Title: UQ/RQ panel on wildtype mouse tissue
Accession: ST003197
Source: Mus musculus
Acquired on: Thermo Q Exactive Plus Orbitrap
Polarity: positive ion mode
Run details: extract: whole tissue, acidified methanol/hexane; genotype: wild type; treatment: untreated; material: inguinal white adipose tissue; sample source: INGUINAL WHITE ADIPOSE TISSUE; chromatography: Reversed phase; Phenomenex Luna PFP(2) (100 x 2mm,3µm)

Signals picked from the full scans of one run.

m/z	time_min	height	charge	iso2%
853.729	8.55	1.6e4	-	-
693.482	8.55	1.5e4	-	-
814.631	8.55	1.5e4	-	-
635.461	8.55	2.0e4	-	-
926.699	8.56	3.1e4	-	-
621.437	8.56	3.0e4	-	-
755.572	8.56	1.8e4	-	-
771.602	8.56	1.8e4	1	-
829.624	8.56	1.7e4	-	-
674.497	8.56	1.6e4	-	-
746.560	8.56	1.5e4	-	-
605.405	8.56	1.6e4	-	-
810.553	8.56	1.8e4	-	-
809.576	8.56	2.4e4	-	-
683.430	8.56	2.3e4	-	-
605.414	8.56	2.1e4	-	-
759.561	8.56	1.9e4	-	-
753.509	8.56	1.6e4	-	-
827.600	8.57	2.7e4	-	-
859.691	8.57	2.3e4	-	-
853.629	8.57	2.2e4	-	-
825.582	8.57	2.1e4	-	-
601.534	8.57	2.0e4	-	-
948.691	8.57	1.8e4	-	-
750.529	8.57	1.5e4	-	-
757.579	8.57	2.2e4	-	-
803.594	8.57	2.0e4	-	-
847.633	8.57	1.5e4	-	-
788.898	8.57	1.5e4	-	-
899.748	8.57	3.7e4	-	-
671.470	8.57	3.6e4	-	-
903.667	8.57	3.4e4	-	-
811.578	8.57	3.4e4	-	-
787.591	8.57	3.3e4	-	-
813.604	8.57	3.2e4	-	-
945.718	8.57	3.0e4	-	-
773.569	8.57	3.0e4	-	-
840.680	8.57	3.0e4	-	-
930.659	8.57	2.9e4	-	-
928.707	8.57	2.8e4	-	-
645.452	8.57	2.6e4	-	-
797.567	8.57	2.6e4	1	-
673.492	8.57	2.3e4	-	-
821.620	8.57	2.1e4	1	-
874.804	8.57	2.0e4	-	-
878.739	8.57	2.0e4	-	-
952.724	8.57	1.9e4	-	-
776.576	8.57	1.8e4	-	-
786.582	8.57	1.8e4	-	-
693.469	8.57	1.8e4	-	-
781.601	8.57	1.7e4	-	-
902.702	8.57	1.6e4	-	-
642.370	8.57	1.5e4	-	-
853.720	8.57	1.5e4	-	-
907.278	8.57	1.5e4	-	-
902.721	8.57	1.6e4	-	-
793.583	8.58	2.0e4	-	-
648.473	8.58	1.8e4	-	-
757.590	8.58	1.7e4	-	-
630.480	8.58	1.4e4	-	-
713.445	8.58	2.0e4	-	-
967.703	8.58	1.8e4	-	-
823.593	8.59	1.8e4	-	-
750.516	8.59	1.6e4	-	-
672.526	8.59	1.5e4	-	-
767.533	8.59	1.7e4	-	-
648.476	8.60	1.9e4	-	-
666.641	8.60	2.1e4	-	-
840.688	8.60	1.9e4	-	-
677.476	8.60	1.9e4	-	-
944.713	8.60	2.0e4	-	-
753.524	8.61	1.5e4	-	-
774.578	8.61	1.7e4	-	-
924.766	8.61	4.3e4	-	-
799.572	8.61	3.7e4	-	-
839.658	8.61	3.5e4	-	-
899.757	8.61	3.3e4	-	-
945.730	8.61	3.0e4	1	-
727.449	8.61	2.0e4	-	-
752.509	8.61	1.9e4	-	-
821.615	8.61	1.9e4	1	-
957.710	8.61	1.9e4	-	-
726.452	8.61	1.7e4	-	-
675.502	8.61	1.6e4	-	-
971.726	8.61	1.6e4	-	-
828.620	8.61	1.6e4	-	-
638.606	8.62	2.3e4	1	-
748.546	8.62	1.5e4	1	-
614.488	8.62	1.9e4	-	-
925.706	8.62	4.8e4	-	-
621.441	8.62	2.8e4	-	-
809.574	8.62	2.7e4	-	-
837.611	8.62	2.6e4	-	-
766.526	8.62	2.2e4	-	-
731.549	8.62	2.2e4	-	-
601.519	8.62	2.2e4	-	-
632.643	8.62	1.9e4	-	-
810.552	8.62	1.6e4	-	-
769.565	8.62	1.5e4	-	-
835.588	8.62	2.2e4	1	-
776.577	8.62	1.7e4	-	-
726.462	8.62	1.6e4	-	-
673.486	8.63	2.9e4	-	-
859.678	8.63	2.7e4	-	-
757.582	8.63	2.4e4	-	-
877.750	8.63	2.3e4	-	-
825.578	8.63	2.3e4	-	-
771.621	8.63	2.1e4	-	-
758.572	8.63	2.0e4	-	-
797.569	8.63	2.0e4	-	-
791.552	8.63	1.8e4	-	-
815.631	8.63	1.7e4	1	-
784.616	8.63	1.6e4	-	-
853.733	8.63	1.5e4	-	-
743.535	8.63	1.5e4	-	-
874.803	8.63	1.5e4	-	-
825.591	8.63	2.0e4	-	-
817.588	8.63	1.8e4	-	-
814.613	8.63	1.6e4	-	-
795.600	8.63	1.8e4	-	-
840.680	8.64	2.5e4	-	-
926.726	8.64	2.5e4	-	-
967.715	8.64	1.9e4	-	-
955.713	8.64	1.9e4	-	-
659.531	8.64	1.8e4	-	-
948.687	8.64	1.7e4	-	-
752.509	8.64	2.0e4	-	-
861.616	8.64	1.8e4	-	-
660.497	8.64	1.4e4	-	-
672.536	8.64	2.0e4	-	-
635.452	8.64	1.7e4	-	-
819.599	8.65	2.3e4	-	-
632.636	8.65	1.9e4	-	-
771.603	8.65	1.8e4	-	-
833.604	8.65	1.7e4	-	-
964.726	8.65	1.5e4	-	-
645.449	8.65	2.7e4	-	-
737.547	8.65	2.5e4	-	-
783.593	8.65	2.4e4	1	-
800.575	8.65	2.1e4	-	-
677.483	8.65	1.8e4	-	-
961.708	8.65	1.7e4	-	-
770.609	8.65	1.5e4	-	-
925.696	8.65	4.5e4	-	-
879.742	8.65	2.6e4	1	-
619.441	8.65	2.5e4	-	-
965.708	8.65	2.3e4	-	-
673.493	8.65	2.3e4	1	-
944.722	8.65	2.1e4	-	-
755.561	8.65	2.1e4	-	-
853.625	8.65	2.0e4	-	-
861.640	8.65	2.0e4	-	-
745.537	8.65	1.6e4	-	-
821.626	8.65	1.5e4	-	-
672.522	8.65	1.5e4	-	-
830.631	8.65	1.5e4	-	-
953.727	8.65	2.1e4	-	-
688.530	8.65	2.0e4	-	-
675.502	8.65	1.9e4	-	-
726.454	8.65	1.8e4	-	-
878.742	8.65	1.7e4	-	-
851.601	8.65	1.5e4	1	-
864.650	8.66	2.6e4	-	-
797.569	8.66	2.3e4	-	-
677.475	8.66	2.0e4	-	-
845.618	8.66	1.6e4	-	-
635.465	8.66	1.8e4	-	-
959.716	8.66	1.7e4	-	-
791.565	8.66	1.5e4	-	-
827.603	8.67	2.2e4	-	-
614.494	8.67	1.7e4	-	-
947.689	8.68	2.7e4	-	-
859.686	8.68	2.1e4	-	-
732.551	8.68	2.1e4	-	-
759.564	8.68	1.9e4	-	-
957.706	8.68	1.8e4	-	-
821.610	8.68	1.6e4	-	-
965.721	8.68	1.5e4	-	-
673.490	8.68	2.5e4	1	-
837.601	8.69	2.8e4	-	-
853.606	8.69	2.5e4	-	-
952.714	8.69	2.0e4	-	-
693.476	8.69	1.5e4	1	-
864.659	8.69	2.1e4	-	-
635.460	8.69	1.9e4	-	-
751.528	8.69	1.6e4	-	-
861.624	8.69	1.8e4	1	-
948.693	8.69	1.7e4	-	-
675.506	8.69	1.6e4	-	-
759.575	8.70	2.0e4	-	-
731.546	8.70	1.9e4	-	-
880.754	8.70	1.7e4	-	-
799.569	8.70	2.9e4	-	-
840.674	8.70	2.7e4	-	-
809.585	8.70	2.4e4	-	-
864.647	8.70	2.2e4	-	-
829.628	8.70	1.9e4	-	-
924.765	8.70	4.5e4	-	-
950.686	8.70	2.8e4	-	-
737.544	8.70	2.2e4	-	-
713.450	8.70	1.6e4	-	-
716.551	8.71	1.7e4	-	-
879.650	8.71	4.9e4	1	-
941.721	8.71	4.2e4	-	-
757.571	8.71	3.2e4	-	-
827.603	8.71	2.9e4	-	-
837.601	8.71	2.8e4	-	-
945.719	8.71	2.7e4	-	-
702.414	8.71	2.2e4	-	-
853.594	8.71	2.2e4	-	-
967.714	8.71	2.1e4	-	-
835.596	8.71	2.0e4	-	-
829.621	8.71	1.9e4	1	-
659.531	8.71	1.9e4	-	-
795.612	8.71	1.8e4	-	-
786.592	8.71	1.8e4	-	-
726.468	8.71	1.7e4	-	-
812.615	8.71	1.6e4	-	-
838.618	8.71	1.8e4	-	-
959.707	8.71	1.6e4	-	-
781.584	8.71	1.6e4	-	-
743.535	8.71	1.5e4	-	-
969.729	8.71	1.5e4	-	-
774.576	8.71	1.5e4	-	-
819.606	8.72	1.8e4	-	-
761.580	8.72	1.5e4	-	-
793.583	8.72	2.5e4	-	-
840.672	8.72	2.1e4	-	-
731.553	8.72	2.1e4	-	-
645.447	8.72	1.9e4	-	-
605.419	8.72	1.9e4	1	-
659.514	8.72	1.6e4	-	-
853.618	8.72	1.5e4	-	-
847.632	8.73	1.7e4	-	-
702.536	8.73	1.6e4	-	-
828.622	8.73	1.5e4	-	-
888.679	8.73	1.8e4	-	-
815.634	8.73	1.5e4	-	-
802.598	8.73	1.5e4	-	-
840.684	8.74	2.0e4	-	-
774.580	8.74	1.8e4	-	-
702.521	8.74	1.6e4	-	-
702.406	8.74	1.7e4	-	-
849.611	8.74	1.6e4	-	-
770.609	8.74	1.5e4	-	-
727.448	8.74	2.2e4	-	-
843.722	8.74	2.0e4	-	-
639.410	8.74	1.9e4	-	-
963.727	8.74	1.6e4	-	-
688.522	8.75	1.9e4	1	-
635.459	8.75	1.9e4	-	-
660.498	8.75	1.7e4	-	-
888.746	8.75	1.6e4	-	-
961.714	8.75	1.7e4	-	-
774.565	8.75	1.6e4	-	-
952.720	8.75	1.8e4	-	-
789.599	8.75	1.6e4	-	-
879.624	8.76	4.3e4	-	-
880.659	8.76	3.1e4	-	-
942.731	8.76	2.2e4	-	-
829.631	8.76	1.7e4	-	-
899.726	8.76	3.3e4	-	-
757.582	8.76	2.7e4	-	-
601.519	8.76	2.2e4	-	-
821.615	8.76	2.1e4	1	-
835.582	8.76	2.0e4	-	-
965.710	8.76	2.0e4	-	-
861.617	8.76	1.9e4	1	-
713.431	8.76	1.9e4	-	-
878.738	8.76	1.8e4	-	-
747.533	8.76	1.7e4	-	-
691.498	8.76	1.7e4	1	-
831.622	8.76	1.6e4	-	-
959.713	8.76	1.6e4	-	-
812.611	8.76	1.6e4	-	-
877.627	8.76	1.5e4	-	-
751.527	8.76	1.5e4	-	-
847.620	8.76	1.5e4	-	-
872.763	8.76	3.6e4	-	-
840.680	8.76	2.8e4	-	-
819.596	8.76	2.0e4	-	-
632.641	8.76	1.9e4	-	-
902.721	8.76	1.7e4	-	-
674.501	8.76	1.5e4	-	-
770.606	8.76	1.5e4	-	-
957.715	8.76	1.5e4	-	-
753.518	8.76	1.5e4	-	-
947.704	8.77	2.6e4	1	-
963.714	8.77	1.8e4	-	-
954.731	8.77	1.6e4	-	-
750.518	8.77	1.6e4	-	-
645.455	8.77	2.9e4	-	-
675.498	8.77	1.5e4	-	-
926.711	8.77	2.4e4	-	-
851.605	8.77	1.7e4	-	-
693.478	8.77	1.6e4	1	-
811.581	8.78	3.0e4	-	-
945.711	8.78	2.7e4	-	-
783.566	8.78	1.9e4	-	-
675.512	8.78	1.8e4	-	-
845.608	8.78	1.7e4	-	-
752.516	8.78	1.6e4	-	-
788.598	8.78	2.0e4	-	-
786.583	8.78	1.9e4	-	-
716.556	8.78	1.5e4	-	-
755.559	8.79	1.8e4	-	-
888.666	8.79	1.7e4	-	-
901.664	8.79	1.7e4	-	-
963.713	8.79	1.5e4	-	-
813.612	8.79	2.7e4	-	-
723.510	8.79	2.4e4	-	-
793.597	8.79	1.8e4	-	-
791.548	8.79	1.6e4	-	-
693.486	8.79	1.5e4	-	-
809.573	8.79	1.8e4	-	-
819.605	8.80	2.2e4	-	-
759.573	8.80	1.9e4	-	-
788.607	8.80	2.1e4	-	-
795.603	8.80	1.6e4	-	-
943.719	8.80	3.5e4	-	-
759.565	8.80	2.3e4	-	-
809.587	8.80	2.2e4	-	-
823.602	8.80	1.9e4	-	-
771.601	8.80	1.9e4	-	-
851.603	8.80	1.7e4	-	-
862.610	8.80	1.5e4	-	-
825.588	8.81	2.6e4	-	-
675.501	8.81	2.1e4	-	-
880.752	8.81	1.9e4	-	-
760.576	8.81	1.8e4	-	-
954.718	8.81	1.5e4	-	-
683.436	8.81	2.0e4	1	-
774.575	8.81	1.8e4	-	-
635.464	8.81	1.7e4	-	-
941.722	8.81	4.7e4	1	-
813.605	8.81	3.6e4	-	-
799.573	8.81	3.5e4	1	-
811.589	8.81	3.1e4	-	-
837.608	8.81	2.9e4	-	-
673.487	8.81	2.8e4	-	-
775.574	8.81	2.7e4	-	-
827.599	8.81	2.6e4	-	-
649.448	8.81	2.5e4	-	-
880.658	8.81	2.4e4	-	-
967.712	8.81	2.4e4	1	-
843.723	8.81	2.4e4	-	-
783.613	8.81	2.3e4	-	-
859.684	8.81	2.1e4	-	-
731.553	8.81	2.0e4	-	-
693.476	8.81	1.8e4	1	-
836.601	8.81	1.8e4	-	-
635.456	8.81	1.8e4	-	-
874.804	8.81	1.8e4	-	-
845.605	8.81	1.7e4	-	-
957.700	8.81	1.7e4	-	-
643.441	8.81	1.5e4	-	-
815.655	8.81	1.5e4	1	-
701.411	8.81	4.9e4	-	-
901.682	8.81	2.4e4	-	-
853.626	8.81	2.1e4	-	-
755.559	8.81	1.8e4	-	-
810.572	8.81	1.7e4	-	-
945.729	8.82	2.3e4	-	-
902.705	8.82	1.5e4	-	-
752.508	8.82	2.0e4	-	-
899.752	8.83	3.1e4	-	-
702.415	8.83	2.6e4	-	-
809.572	8.83	2.3e4	-	-
814.618	8.83	1.6e4	-	-
687.441	8.83	1.6e4	-	-
900.781	8.83	1.6e4	-	-
833.587	8.83	1.5e4	1	-
858.671	8.83	2.6e4	-	-
835.594	8.83	2.2e4	-	-
955.717	8.83	2.0e4	-	-
952.711	8.83	1.9e4	-	-
965.705	8.83	1.8e4	-	-
786.579	8.83	1.7e4	-	-
880.753	8.83	1.7e4	-	-
729.536	8.83	1.6e4	-	-
948.693	8.83	1.9e4	-	-
755.573	8.83	1.6e4	-	-
928.719	8.83	2.6e4	-	-
601.533	8.83	2.3e4	-	-
847.631	8.83	1.8e4	1	-
957.701	8.83	1.7e4	-	-
795.617	8.83	1.7e4	-	-
771.583	8.83	1.7e4	-	-
815.638	8.83	1.5e4	-	-
864.651	8.84	2.3e4	-	-
861.616	8.84	1.6e4	-	-
701.404	8.84	4.5e4	-	-
952.721	8.84	2.0e4	-	-
769.593	8.84	2.0e4	-	-
963.711	8.84	1.5e4	-	-
878.745	8.84	1.9e4	-	-
672.533	8.84	1.8e4	-	-
760.575	8.84	1.7e4	-	-
727.450	8.85	2.0e4	-	-
767.541	8.85	1.7e4	-	-
